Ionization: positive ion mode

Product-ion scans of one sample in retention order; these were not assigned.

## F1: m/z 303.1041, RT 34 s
vs (> 60 %): 303.103. m (5–25 %): 89.055, 97.025, 114.078, 131.075, 145.047, 146.097, 158.083, 165.047, 167.064, 185.049, 189.041, 202.074, 202.108, 203.050, 203.117, 210.097, 286.143.

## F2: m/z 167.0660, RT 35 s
vs (> 60 %): 120.081. m (5–25 %): 121.084, 149.060. w (≤ 5 %): 80.048, 93.070, 103.054, 107.093, 131.048, 143.997, 147.048.

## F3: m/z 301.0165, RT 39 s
vs (> 60 %): 221.059. s (25–60 %): 185.082, 186.089. m (5–25 %): 157.085, 206.032, 222.060, 223.059, 299.123, 301.015. w (≤ 5 %): 141.050, 167.072, 187.093, 191.072, 205.092, 219.042, 266.066, 277.057, 282.105.

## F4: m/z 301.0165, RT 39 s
vs (> 60 %): 221.059. s (25–60 %): 185.082, 186.090. m (5–25 %): 187.095, 204.036, 219.043, 222.059, 223.055, 301.016. w (≤ 5 %): 108.069, 129.057, 167.071, 168.056, 205.049, 206.035, 221.020, 283.104, 299.150.

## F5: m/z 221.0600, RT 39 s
vs (> 60 %): 186.093, 221.061. s (25–60 %): 185.081. m (5–25 %): 125.061, 133.069, 139.035, 139.075, 141.083, 143.069, 149.060, 167.068, 198.033, 203.092, 205.039. w (≤ 5 %): 108.066, 117.059, 200.064, 204.121.

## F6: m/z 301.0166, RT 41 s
vs (> 60 %): 221.059. m (5–25 %): 185.082, 186.090, 222.061, 223.058, 301.016. w (≤ 5 %): 170.074, 204.031, 220.054.

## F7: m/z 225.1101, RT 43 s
vs (> 60 %): 225.111. m (5–25 %): 132.085, 149.095, 206.086. w (≤ 5 %): 83.073, 84.057, 110.103, 127.079, 143.080, 154.054, 161.096, 163.049, 166.050, 168.082, 187.112, 202.072, 207.093, 215.074.

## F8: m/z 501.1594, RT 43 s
vs (> 60 %): 501.157. m (5–25 %): 112.050, 207.055, 223.056, 243.037, 243.061, 281.137, 297.103, 297.137, 299.148, 301.022, 323.005, 339.115, 341.132, 359.100, 367.176, 369.119, 433.128.

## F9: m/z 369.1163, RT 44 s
vs (> 60 %): 369.115. m (5–25 %): 120.082, 131.087, 136.072, 167.110, 179.005, 181.085, 195.069, 204.763, 206.047, 207.064, 209.082, 221.020, 239.084, 249.290, 280.079, 318.111, 367.194.

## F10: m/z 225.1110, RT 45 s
vs (> 60 %): 225.111. m (5–25 %): 122.095, 137.023, 149.061. w (≤ 5 %): 97.068, 131.107, 139.039, 147.093, 161.049, 166.090, 174.054, 179.070, 180.067, 183.105, 183.123, 206.084, 207.107, 217.038.

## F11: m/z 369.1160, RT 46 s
vs (> 60 %): 369.117. m (5–25 %): 140.046, 155.072, 171.031, 181.087, 192.976, 206.044, 207.051, 207.067, 209.071, 238.093, 263.075, 271.087, 293.130, 315.165, 335.055, 352.151, 353.207.

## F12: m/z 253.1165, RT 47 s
vs (> 60 %): 235.108, 253.119. s (25–60 %): 121.040. m (5–25 %): 115.089, 125.025, 153.052, 159.049, 161.061, 167.055, 175.084, 176.114, 180.076, 217.106, 232.057, 236.112, 236.140, 237.080, 251.131.

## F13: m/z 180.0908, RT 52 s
vs (> 60 %): 171.086, 180.093. m (5–25 %): 109.039, 118.053, 124.049, 125.096, 142.819, 143.108, 149.059, 150.062, 155.037, 159.063, 162.085, 171.052. w (≤ 5 %): 110.076, 121.066, 153.090, 165.122.

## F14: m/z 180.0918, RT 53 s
vs (> 60 %): 171.087. s (25–60 %): 180.088. m (5–25 %): 109.040, 125.097, 135.060, 135.078, 139.012, 150.068, 155.038, 162.081. w (≤ 5 %): 100.036, 123.015, 124.981, 142.060, 151.070, 164.069, 165.086, 174.040.

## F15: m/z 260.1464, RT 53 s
vs (> 60 %): 180.091. s (25–60 %): 171.086. m (5–25 %): 151.069, 162.082, 181.094, 199.064, 217.079. w (≤ 5 %): 127.104, 132.102, 135.058, 143.082, 160.077, 163.075, 173.088, 181.050, 215.057, 235.087, 242.171.

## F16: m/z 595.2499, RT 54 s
vs (> 60 %): 188.071, 205.098. m (5–25 %): 118.063, 146.059, 189.075, 206.102, 207.103. w (≤ 5 %): 133.046, 147.062, 159.093, 167.071, 171.104, 261.110, 327.159, 350.133, 367.163, 368.173, 427.066.

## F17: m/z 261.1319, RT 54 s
vs (> 60 %): 180.090, 261.131. s (25–60 %): 171.087. m (5–25 %): 86.095, 162.082, 199.062, 217.076. w (≤ 5 %): 125.095, 127.081, 132.108, 143.108, 144.064, 153.071, 153.088, 165.076, 181.057, 200.063, 243.123.

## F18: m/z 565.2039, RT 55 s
vs (> 60 %): 188.072, 205.099. m (5–25 %): 144.081, 146.059, 180.086, 189.075, 206.099. w (≤ 5 %): 118.062, 160.074, 170.063, 208.992, 229.104, 283.086, 353.118, 361.112, 383.093, 391.155, 402.109.

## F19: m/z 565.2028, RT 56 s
vs (> 60 %): 188.070, 205.097. m (5–25 %): 144.080, 146.062, 159.096, 199.058, 206.100, 383.094. w (≤ 5 %): 118.064, 134.054, 143.071, 147.063, 189.074, 206.078, 320.147, 384.098, 563.189, 563.262.

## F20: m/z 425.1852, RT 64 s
vs (> 60 %): 425.179. m (5–25 %): 86.098, 151.009, 181.073, 225.111, 245.123, 263.141, 266.155, 267.084, 267.118, 267.143, 268.125, 269.105, 360.112, 422.650. w (≤ 5 %): 133.101, 226.151, 416.208.

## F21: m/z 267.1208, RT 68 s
vs (> 60 %): 267.120. m (5–25 %): 103.073, 119.084, 121.063, 141.100, 143.905, 155.127, 166.096, 166.986, 169.088, 177.043, 177.067, 180.031, 206.096, 209.092, 236.116, 265.070, 265.140.

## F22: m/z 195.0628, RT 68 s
vs (> 60 %): 195.061. m (5–25 %): 89.062, 108.051, 129.034, 135.043, 135.080, 137.059, 149.096, 153.069, 177.054, 177.095, 178.085, 180.010, 180.983, 186.077. w (≤ 5 %): 107.068, 133.089, 167.071.

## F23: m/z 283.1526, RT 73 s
vs (> 60 %): 283.153. m (5–25 %): 92.058, 101.070, 123.044, 131.089, 133.088, 162.060, 181.087, 197.067, 199.174, 207.100, 209.031, 220.136, 227.142, 231.020, 247.172, 265.149, 267.044.

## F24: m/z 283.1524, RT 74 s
vs (> 60 %): 283.152. m (5–25 %): 84.051, 87.046, 111.080, 124.075, 127.110, 136.991, 153.051, 165.068, 209.052, 214.943, 221.098, 228.064, 231.087, 266.141, 271.096, 279.035, 281.102.

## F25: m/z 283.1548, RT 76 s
vs (> 60 %): 283.152. m (5–25 %): 87.075, 119.086, 121.028, 123.043, 143.069, 168.069, 191.090, 208.090, 220.088, 221.120, 225.070, 225.114, 225.142, 246.034, 265.141, 267.153, 281.102.

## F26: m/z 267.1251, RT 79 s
vs (> 60 %): 79.059, 95.051, 109.064, 183.078, 193.045, 200.082, 209.080, 227.013, 265.088. s (25–60 %): 118.057, 137.097, 153.084, 153.099, 185.130, 209.116, 215.113, 224.175, 234.037.

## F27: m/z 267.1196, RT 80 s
vs (> 60 %): 267.121. m (5–25 %): 86.059, 101.062, 104.043, 109.076, 121.100, 134.039, 142.126, 162.050, 191.107, 200.027, 209.064, 213.121, 214.127, 218.075, 249.136, 255.060, 265.145.

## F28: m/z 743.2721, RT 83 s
vs (> 60 %): 383.131. m (5–25 %): 199.108, 201.014, 204.132, 205.038, 259.050, 265.045, 301.170, 337.162, 355.143, 383.085, 384.132, 385.133, 515.177. w (≤ 5 %): 113.070, 313.055, 437.179, 486.159.

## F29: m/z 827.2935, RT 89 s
vs (> 60 %): 383.129, 467.154. m (5–25 %): 167.062, 173.141, 181.097, 255.064, 256.017, 291.051, 329.070, 333.120, 378.173, 384.134, 410.117, 440.007, 552.204, 611.145, 620.183, 707.620.

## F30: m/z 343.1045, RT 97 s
vs (> 60 %): 181.051. m (5–25 %): 95.051, 123.046, 137.025, 139.037, 155.048, 155.072, 163.039, 182.050, 187.070, 193.006, 199.063, 201.114, 248.078, 265.081, 283.168, 325.091, 341.157.

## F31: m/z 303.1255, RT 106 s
vs (> 60 %): 137.060. m (5–25 %): 122.037, 138.062. w (≤ 5 %): 213.091, 284.182.

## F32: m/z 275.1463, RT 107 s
vs (> 60 %): 275.145. m (5–25 %): 131.084, 139.037, 146.072, 150.064, 151.078, 152.113, 153.083, 159.028, 161.064, 162.039, 170.057, 175.805, 179.075, 209.127, 211.096, 214.092, 248.081.

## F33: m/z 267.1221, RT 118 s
vs (> 60 %): 267.122. m (5–25 %): 79.055, 83.051, 95.045, 95.085, 120.089, 140.032, 151.113, 184.072, 196.068, 231.098, 234.986, 235.054, 239.100, 243.088, 249.112, 249.154, 261.054.

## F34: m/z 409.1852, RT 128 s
vs (> 60 %): 409.186. m (5–25 %): 391.196. w (≤ 5 %): 125.002, 165.050, 186.122, 209.078, 221.080, 223.098, 225.113, 230.155, 241.137, 243.053, 255.088, 265.150, 278.165, 406.688, 407.184, 407.203.

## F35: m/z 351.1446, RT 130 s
vs (> 60 %): 283.097, 315.125. s (25–60 %): 167.073, 181.065, 183.100, 239.103, 255.102, 333.137. m (5–25 %): 87.041, 179.086, 183.074, 211.114, 212.082, 218.095, 223.062, 227.103, 303.125, 349.186.

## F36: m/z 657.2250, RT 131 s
vs (> 60 %): 271.033. s (25–60 %): 156.011. m (5–25 %): 272.034, 273.032. w (≤ 5 %): 207.137, 409.185.

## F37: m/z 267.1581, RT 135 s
vs (> 60 %): 267.155. m (5–25 %): 84.045, 94.071, 109.066, 119.086, 125.104, 151.113, 156.019, 177.047, 188.108, 189.127, 209.121, 211.026, 214.067, 218.127, 231.113, 249.115, 265.114.

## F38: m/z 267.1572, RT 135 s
vs (> 60 %): 267.153. m (5–25 %): 99.075, 109.065, 109.103, 115.052, 149.096, 159.115, 162.077, 163.037, 182.130, 185.116, 191.220, 192.112, 223.125, 231.079, 236.041, 250.149. w (≤ 5 %): 97.029.

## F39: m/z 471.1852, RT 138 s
vs (> 60 %): 471.183. m (5–25 %): 167.040, 171.102, 181.047, 183.065, 183.100, 225.115, 235.082, 253.083, 265.070, 281.137, 283.152, 284.152, 303.078, 468.237, 469.105, 469.199, 469.233.

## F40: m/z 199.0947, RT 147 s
vs (> 60 %): 199.094. m (5–25 %): 85.064, 93.016, 95.046, 109.065, 110.031, 121.042, 123.122, 139.036, 139.074, 140.043, 151.057, 153.094, 155.071, 179.066, 180.115, 183.141, 192.097.

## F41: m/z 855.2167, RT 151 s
vs (> 60 %): 285.021. s (25–60 %): 156.011, 287.018. m (5–25 %): 181.050, 286.025, 343.104. w (≤ 5 %): 157.015, 182.055, 211.090, 288.020, 344.104, 593.184.

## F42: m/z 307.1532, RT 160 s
vs (> 60 %): 307.151. m (5–25 %): 111.083, 141.090, 143.073, 165.092, 171.122, 205.084, 251.203, 305.142. w (≤ 5 %): 86.095, 109.088, 164.066, 167.075, 191.144, 204.118, 245.105, 253.140, 273.154.

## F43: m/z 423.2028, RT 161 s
vs (> 60 %): 167.070, 421.241. m (5–25 %): 163.075, 165.093, 168.072, 193.087, 207.104, 225.113, 233.120, 237.110, 355.154, 405.189, 421.192. w (≤ 5 %): 107.050, 163.114, 181.092, 187.078, 201.088.

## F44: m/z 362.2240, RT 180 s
vs (> 60 %): 89.059, 133.087, 177.113. s (25–60 %): 80.053, 146.094, 155.101. m (5–25 %): 87.043, 102.069, 107.088, 124.081, 167.068, 190.121, 199.125, 221.138, 243.150, 309.203, 327.180, 343.150.

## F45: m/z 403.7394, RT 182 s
vs (> 60 %): 89.059, 133.086. s (25–60 %): 144.077, 166.090, 177.115, 188.103, 210.115, 395.226. m (5–25 %): 80.054, 155.102, 179.075, 183.101, 232.129, 251.080, 351.219, 384.237, 384.737, 395.735.

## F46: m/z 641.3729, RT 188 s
vs (> 60 %): 641.370. m (5–25 %): 325.199. w (≤ 5 %): 121.041, 133.081, 184.074, 279.138, 289.105, 297.140, 299.095, 303.155, 311.185, 337.199, 339.221, 351.183, 357.098, 638.413, 639.283, 639.429.

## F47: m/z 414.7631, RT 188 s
vs (> 60 %): 133.084, 167.071. s (25–60 %): 89.059, 177.114. m (5–25 %): 80.053, 86.100, 87.043, 109.064, 124.082, 155.099, 181.051, 183.105, 199.125, 221.141, 265.165, 361.236, 362.238, 413.217.

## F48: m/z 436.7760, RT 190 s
vs (> 60 %): 89.059, 133.086, 177.112. s (25–60 %): 80.054, 144.081, 155.099, 199.126, 221.140, 435.206, 435.236. m (5–25 %): 87.043, 102.067, 166.089, 188.107, 232.131, 265.166, 353.223, 428.262.

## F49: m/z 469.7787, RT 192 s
vs (> 60 %): 89.060, 133.085, 467.264. s (25–60 %): 166.091, 177.114, 188.104, 210.117, 461.265, 467.232. m (5–25 %): 144.078, 221.139, 232.131, 254.146, 276.152, 450.272, 458.784, 461.764, 468.268.

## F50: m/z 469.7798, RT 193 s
vs (> 60 %): 89.059, 467.264. s (25–60 %): 133.085, 177.114, 188.104, 232.130, 461.268, 468.267. m (5–25 %): 144.077, 166.092, 199.124, 210.119, 221.139, 254.146, 449.243, 450.272, 458.788, 461.771.

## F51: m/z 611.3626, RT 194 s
vs (> 60 %): 611.360. m (5–25 %): 151.039, 351.180, 367.209, 609.339. w (≤ 5 %): 89.063, 183.112, 184.075, 252.122, 275.127, 293.178, 333.167, 349.199, 351.152, 371.128, 500.220, 608.296, 608.410.

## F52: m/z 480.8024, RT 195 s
vs (> 60 %): 89.059, 133.085, 177.113. s (25–60 %): 199.126, 221.139. m (5–25 %): 102.067, 124.080, 144.082, 155.098, 166.090, 175.099, 188.105, 210.121, 232.128, 243.149, 265.161, 472.288, 479.237.

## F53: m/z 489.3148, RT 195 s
vs (> 60 %): 89.060, 133.085. s (25–60 %): 144.078, 177.115, 188.102, 210.117, 232.131, 472.284, 480.801, 483.280, 483.778. m (5–25 %): 109.104, 137.097, 166.091, 249.145, 297.144, 487.250, 487.290.

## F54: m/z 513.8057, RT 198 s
vs (> 60 %): 89.059, 133.087, 505.291. s (25–60 %): 166.090, 177.112, 188.103, 199.124, 210.115, 221.137, 232.129, 254.142, 502.815, 511.315, 513.804. m (5–25 %): 155.100, 243.154, 265.166, 503.312.

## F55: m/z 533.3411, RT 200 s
vs (> 60 %): 89.059, 133.087, 524.832, 527.305. s (25–60 %): 144.080, 177.112, 188.103, 210.115, 221.141, 516.316. m (5–25 %): 166.090, 178.119, 199.128, 232.130, 243.151, 525.328, 525.824, 533.346.

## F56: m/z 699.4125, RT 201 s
vs (> 60 %): 699.412. m (5–25 %): 181.049, 184.075, 343.100, 697.244, 697.398. w (≤ 5 %): 89.060, 131.082, 133.084, 151.084, 177.112, 199.059, 325.088, 345.174, 367.198, 371.224, 688.390, 696.459.

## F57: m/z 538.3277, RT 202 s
vs (> 60 %): 133.086, 177.113. s (25–60 %): 89.059, 155.100, 221.140. m (5–25 %): 80.054, 87.042, 102.070, 124.080, 146.092, 199.128, 225.113, 243.150, 284.162, 535.291, 536.257, 536.288, 536.333.

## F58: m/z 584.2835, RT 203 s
vs (> 60 %): 184.074, 582.322. s (25–60 %): 581.356, 584.284. m (5–25 %): 185.075, 209.079, 581.289. w (≤ 5 %): 89.060, 125.002, 133.087, 177.112, 181.048, 199.129, 357.150, 409.186, 419.162, 581.812, 582.247.

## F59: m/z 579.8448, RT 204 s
vs (> 60 %): 89.060, 133.085, 184.075, 579.838. s (25–60 %): 144.075, 177.112, 188.103, 209.085, 221.139, 232.128, 254.142, 568.845, 569.347, 571.328, 571.834, 572.337. m (5–25 %): 87.045, 276.154.

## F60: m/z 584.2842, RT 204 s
vs (> 60 %): 582.323. m (5–25 %): 184.073, 581.351, 584.281. w (≤ 5 %): 86.096, 107.049, 125.001, 133.087, 209.092, 229.110, 265.139, 267.153.
